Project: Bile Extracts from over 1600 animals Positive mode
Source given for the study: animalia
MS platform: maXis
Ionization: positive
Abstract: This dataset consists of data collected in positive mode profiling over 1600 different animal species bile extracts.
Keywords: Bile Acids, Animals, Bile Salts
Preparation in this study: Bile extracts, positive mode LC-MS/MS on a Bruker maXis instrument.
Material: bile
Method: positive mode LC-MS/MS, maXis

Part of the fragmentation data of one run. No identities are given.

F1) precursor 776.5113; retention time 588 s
776.521; 57 | 774.578; 8 | 758.508; 18 | 758.462; 15 | 711.559; 8 | 653.498; 10 | 652.495; 72 | 652.402; 11 | 651.500; 100 | 634.496; 16 | 633.480; 39 | 538.264; 8 | 521.278; 8 | 520.274; 24 | 504.254; 11 | 503.263; 37 | 502.255; 70 | 502.178; 7 | 485.251; 44 | 485.205; 10 | 484.244; 88 | 484.116; 8 | 462.267; 50 | 396.261; 13 | 395.256; 52 | 359.230; 11 | 337.239; 24 | 319.242; 11 | 319.188; 8 | 255.181; 8 | 227.144; 8 | 209.135; 9 | 149.997; 8 | 149.004; 7 | 148.005; 95 | 126.024; 9

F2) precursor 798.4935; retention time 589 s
798.488; 92 | 796.481; 3 | 795.601; 2 | 784.519; 8 | 678.506; 4 | 677.505; 33 | 677.355; 2 | 659.498; 8 | 544.253; 8 | 543.253; 25 | 543.142; 3 | 542.250; 100 | 542.122; 4 | 542.079; 3 | 521.253; 3 | 520.267; 9 | 503.262; 3 | 502.253; 17 | 502.152; 2 | 485.252; 2 | 484.243; 17 | 462.264; 2 | 396.261; 2 | 395.253; 12 | 359.225; 4 | 148.006; 24

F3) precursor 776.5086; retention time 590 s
776.506; 47 | 773.511; 7 | 759.500; 7 | 758.486; 12 | 653.506; 10 | 652.495; 54 | 651.490; 100 | 651.422; 29 | 651.366; 8 | 634.489; 15 | 633.488; 30 | 522.250; 7 | 521.265; 9 | 520.262; 42 | 503.259; 11 | 502.259; 67 | 495.307; 6 | 486.245; 13 | 485.259; 30 | 484.249; 65 | 462.267; 43 | 397.275; 7 | 396.228; 6 | 395.251; 35 | 377.244; 14 | 360.230; 7 | 359.234; 10 | 338.247; 7 | 337.249; 31 | 227.152; 8 | 213.169; 6 | 209.130; 6 | 208.065; 8 | 199.146; 8 | 149.010; 7 | 148.005; 94

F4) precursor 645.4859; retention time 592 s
643.532; 26 | 643.491; 33 | 643.424; 6 | 642.510; 9 | 571.435; 6 | 391.276; 11 | 388.274; 5 | 387.219; 7 | 386.228; 6 | 379.288; 5 | 378.263; 11 | 377.273; 31 | 372.139; 5 | 365.235; 10 | 364.225; 17 | 363.231; 100 | 361.266; 8 | 361.230; 14 | 351.230; 18 | 350.244; 7 | 349.237; 39 | 349.143; 5 | 331.220; 7 | 331.155; 5 | 325.206; 10 | 318.242; 7 | 317.239; 31 | 289.215; 10 | 289.157; 7 | 281.049; 8 | 278.169; 5 | 277.208; 5 | 277.103; 10 | 143.088; 5 | 117.072; 5 | 113.029; 8

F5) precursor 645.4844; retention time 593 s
645.484; 19 | 643.545; 17 | 643.514; 18 | 643.457; 11 | 642.488; 8 | 390.273; 8 | 389.271; 12 | 388.262; 5 | 378.280; 10 | 377.266; 31 | 377.226; 7 | 365.230; 6 | 364.229; 33 | 364.166; 5 | 363.227; 100 | 361.220; 11 | 351.217; 7 | 350.231; 9 | 349.232; 15 | 349.154; 6 | 338.170; 5 | 333.244; 7 | 331.229; 6 | 325.213; 6 | 320.684; 5 | 318.249; 6 | 305.246; 6 | 289.210; 9 | 281.100; 6 | 277.109; 8 | 191.139; 4 | 177.141; 4 | 117.072; 7 | 113.028; 8 | 109.100; 6 | 109.058; 5

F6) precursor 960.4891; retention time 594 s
958.692; 5 | 958.594; 4 | 826.561; 8 | 826.506; 19 | 825.511; 58 | 825.384; 5 | 825.302; 4 | 824.507; 100 | 824.370; 6 | 824.330; 4 | 655.416; 4 | 543.262; 13 | 542.248; 36 | 415.339; 4 | 399.202; 4 | 317.136; 4 | 299.150; 4 | 234.087; 4

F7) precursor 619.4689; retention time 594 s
617.510; 92 | 617.412; 18 | 616.504; 26 | 558.008; 46 | 540.001; 63 | 478.001; 20 | 477.968; 26 | 475.922; 15 | 457.942; 14 | 455.983; 53 | 413.976; 21 | 413.939; 14 | 393.976; 23 | 365.243; 26 | 364.235; 47 | 363.220; 100 | 361.235; 54 | 351.242; 22 | 339.223; 15 | 337.218; 71 | 335.263; 17 | 334.241; 17 | 334.144; 14 | 333.243; 47 | 332.941; 17 | 331.944; 23 | 328.233; 14 | 327.227; 67 | 317.234; 35 | 289.206; 31 | 274.934; 15 | 255.107; 16 | 254.107; 15 | 253.103; 58 | 249.098; 16 | 171.114; 14

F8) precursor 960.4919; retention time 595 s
958.677; 7 | 957.722; 7 | 957.661; 6 | 957.597; 5 | 827.522; 10 | 826.495; 14 | 825.519; 65 | 824.510; 100 | 824.401; 14 | 824.235; 5 | 787.330; 4 | 778.524; 4 | 710.397; 4 | 681.411; 4 | 543.251; 8 | 542.262; 23 | 542.230; 13 | 542.165; 6 | 373.242; 4 | 299.169; 12 | 236.089; 4 | 187.111; 4

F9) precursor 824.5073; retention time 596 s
824.507; 100 | 544.249; 7 | 543.254; 25 | 542.250; 87

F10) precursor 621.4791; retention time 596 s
621.476; 46 | 619.501; 16 | 618.513; 17 | 558.019; 39 | 557.963; 10 | 541.000; 20 | 539.996; 70 | 477.992; 48 | 477.933; 12 | 475.986; 36 | 475.925; 13 | 455.994; 11 | 415.960; 12 | 413.976; 13 | 413.944; 12 | 395.960; 9 | 393.971; 36 | 373.962; 10 | 364.228; 16 | 363.232; 41 | 363.191; 17 | 351.963; 10 | 340.227; 12 | 338.212; 9 | 337.210; 28 | 331.960; 9 | 328.233; 16 | 327.220; 38 | 325.203; 12 | 317.244; 49 | 313.214; 13 | 253.105; 100 | 185.040; 9 | 168.992; 9 | 131.084; 9 | 109.108; 9

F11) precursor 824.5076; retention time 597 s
824.507; 100 | 544.253; 8 | 543.253; 25 | 542.249; 84

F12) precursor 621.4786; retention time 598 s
621.477; 33 | 619.450; 24 | 619.393; 12 | 602.034; 12 | 558.018; 26 | 540.987; 20 | 540.010; 100 | 477.991; 54 | 477.951; 20 | 476.999; 12 | 476.003; 33 | 455.994; 15 | 415.965; 22 | 414.961; 21 | 413.967; 27 | 393.974; 29 | 373.969; 25 | 364.227; 15 | 363.226; 41 | 342.257; 13 | 339.290; 12 | 339.223; 16 | 337.205; 28 | 334.236; 17 | 331.961; 15 | 328.233; 18 | 327.227; 39 | 327.170; 21 | 317.241; 40 | 311.019; 11 | 289.943; 13 | 269.892; 14 | 253.103; 34 | 245.926; 15 | 185.137; 17 | 109.103; 18

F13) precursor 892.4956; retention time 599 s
827.517; 5 | 826.512; 20 | 825.514; 48 | 824.507; 100 | 544.246; 3 | 543.249; 10 | 542.249; 26

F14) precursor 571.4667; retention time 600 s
571.471; 100 | 318.233; 8 | 317.229; 10 | 315.227; 8 | 314.214; 5 | 313.213; 13 | 303.222; 7 | 291.231; 7 | 287.190; 9 | 284.298; 7 | 204.138; 10 | 129.071; 7 | 109.105; 7

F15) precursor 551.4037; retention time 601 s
551.400; 31 | 294.190; 4 | 188.056; 4 | 184.074; 10 | 184.047; 7 | 183.064; 100 | 183.013; 13 | 163.146; 5 | 161.137; 5 | 122.117; 4

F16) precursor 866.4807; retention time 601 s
864.589; 4 | 863.629; 4 | 807.464; 4 | 800.493; 29 | 799.495; 61 | 799.372; 9 | 799.257; 5 | 798.487; 100 | 798.332; 4 | 798.278; 5 | 615.416; 4 | 612.393; 4 | 587.432; 5 | 584.251; 6 | 573.224; 4 | 572.486; 4 | 543.254; 9 | 542.251; 33 | 542.188; 6 | 542.134; 5 | 524.266; 4 | 329.162; 4 | 287.163; 4 | 282.054; 4 | 236.095; 4

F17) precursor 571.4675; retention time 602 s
571.466; 61 | 318.246; 20 | 317.243; 100 | 313.210; 3 | 305.249; 5 | 290.206; 9 | 289.214; 47 | 278.209; 4 | 277.211; 14 | 276.215; 3 | 246.141; 3 | 153.128; 3 | 149.137; 3 | 148.120; 3 | 147.100; 4 | 139.105; 5 | 135.121; 7 | 123.120; 5

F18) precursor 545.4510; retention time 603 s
545.453; 34 | 318.250; 30 | 318.221; 9 | 317.245; 59 | 317.215; 33 | 317.175; 6 | 303.225; 5 | 291.218; 5 | 290.219; 23 | 289.211; 100 | 245.219; 6 | 163.146; 5 | 161.135; 4 | 153.125; 4 | 123.105; 4

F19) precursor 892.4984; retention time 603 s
827.513; 5 | 826.511; 19 | 825.513; 41 | 824.510; 100 | 544.228; 2 | 543.254; 9 | 542.248; 24

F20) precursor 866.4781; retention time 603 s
864.638; 5 | 864.576; 6 | 863.676; 6 | 863.630; 4 | 806.493; 6 | 801.490; 9 | 800.494; 19 | 799.493; 40 | 799.381; 5 | 798.493; 100 | 798.388; 15 | 798.314; 9 | 797.498; 5 | 585.415; 4 | 584.284; 4 | 584.233; 5 | 543.261; 12 | 542.244; 55 | 524.238; 6 | 499.268; 4 | 167.111; 4

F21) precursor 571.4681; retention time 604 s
571.471; 28 | 319.242; 2 | 318.248; 24 | 318.197; 3 | 317.243; 100 | 313.222; 3 | 305.251; 6 | 290.219; 21 | 289.212; 59 | 277.219; 11 | 177.171; 3 | 163.151; 2 | 162.122; 2 | 97.110; 2

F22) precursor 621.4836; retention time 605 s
619.521; 34 | 619.447; 17 | 618.502; 11 | 602.015; 13 | 571.484; 9 | 558.974; 13 | 558.024; 35 | 541.022; 10 | 540.005; 100 | 539.891; 12 | 493.996; 11 | 477.987; 39 | 477.896; 9 | 475.988; 14 | 455.968; 20 | 415.959; 13 | 413.980; 13 | 393.971; 41 | 373.960; 14 | 366.260; 13 | 365.246; 66 | 363.264; 11 | 363.230; 9 | 340.219; 16 | 340.162; 9 | 339.222; 79 | 335.256; 9 | 331.949; 23 | 289.943; 19 | 288.933; 14 | 255.115; 12 | 253.086; 10 | 227.939; 14 | 205.953; 10 | 119.084; 13 | 106.045; 10

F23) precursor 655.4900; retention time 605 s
653.518; 2 | 589.489; 2 | 401.240; 3 | 400.240; 19 | 399.249; 100 | 377.264; 4 | 373.208; 2 | 345.235; 6 | 262.193; 3 | 261.174; 12 | 231.162; 5 | 153.135; 2 | 135.118; 2

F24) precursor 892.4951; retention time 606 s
827.515; 5 | 826.510; 12 | 825.514; 47 | 825.361; 3 | 824.510; 100 | 544.256; 3 | 543.255; 11 | 542.253; 35

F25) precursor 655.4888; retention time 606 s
655.491; 8 | 653.523; 4 | 651.514; 3 | 403.276; 3 | 401.256; 8 | 400.256; 39 | 399.249; 100 | 375.256; 4 | 371.221; 5 | 353.214; 4 | 345.243; 7 | 345.178; 6 | 261.186; 13 | 232.166; 5 | 231.161; 8 | 227.120; 3

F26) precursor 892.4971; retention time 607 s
827.500; 3 | 826.515; 16 | 825.516; 45 | 825.328; 2 | 824.508; 100 | 543.252; 9 | 542.251; 34

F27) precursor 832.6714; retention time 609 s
832.666; 100 | 830.550; 6 | 830.511; 6 | 829.522; 3 | 828.527; 4 | 573.386; 3 | 536.195; 4 | 526.267; 4 | 486.264; 11 | 380.251; 4 | 275.080; 3 | 148.007; 12 | 142.932; 4 | 136.049; 3

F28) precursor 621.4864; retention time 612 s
619.524; 59 | 619.450; 25 | 618.493; 23 | 558.015; 39 | 540.998; 22 | 539.984; 100 | 478.992; 25 | 477.987; 57 | 477.948; 23 | 475.994; 24 | 457.948; 16 | 455.996; 25 | 455.972; 24 | 413.978; 23 | 411.977; 13 | 394.000; 14 | 393.963; 33 | 391.979; 14 | 372.925; 16 | 366.261; 15 | 365.238; 17 | 353.960; 15 | 351.963; 20 | 343.244; 13 | 339.227; 22 | 337.212; 34 | 337.175; 14 | 337.143; 13 | 335.252; 35 | 333.945; 15 | 331.950; 19 | 331.923; 23 | 317.239; 23 | 315.216; 13 | 255.118; 21 | 253.108; 23

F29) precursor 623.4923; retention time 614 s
623.497; 12 | 621.864; 25 | 621.467; 10 | 620.539; 11 | 559.022; 10 | 558.007; 23 | 540.001; 100 | 539.875; 15 | 518.003; 9 | 477.983; 24 | 475.985; 24 | 475.958; 16 | 455.990; 19 | 415.971; 14 | 413.961; 17 | 411.976; 10 | 393.960; 21 | 365.242; 18 | 340.302; 10 | 339.214; 14 | 338.230; 11 | 337.215; 28 | 331.971; 11 | 329.249; 12 | 317.245; 30 | 310.959; 10 | 291.949; 10 | 289.938; 16 | 267.915; 9 | 265.937; 10 | 255.112; 36 | 253.105; 39 | 253.074; 10 | 182.976; 9 | 149.129; 19 | 131.086; 10

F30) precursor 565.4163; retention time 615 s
283.277; 5 | 198.117; 5 | 198.081; 14 | 197.076; 100 | 197.024; 5
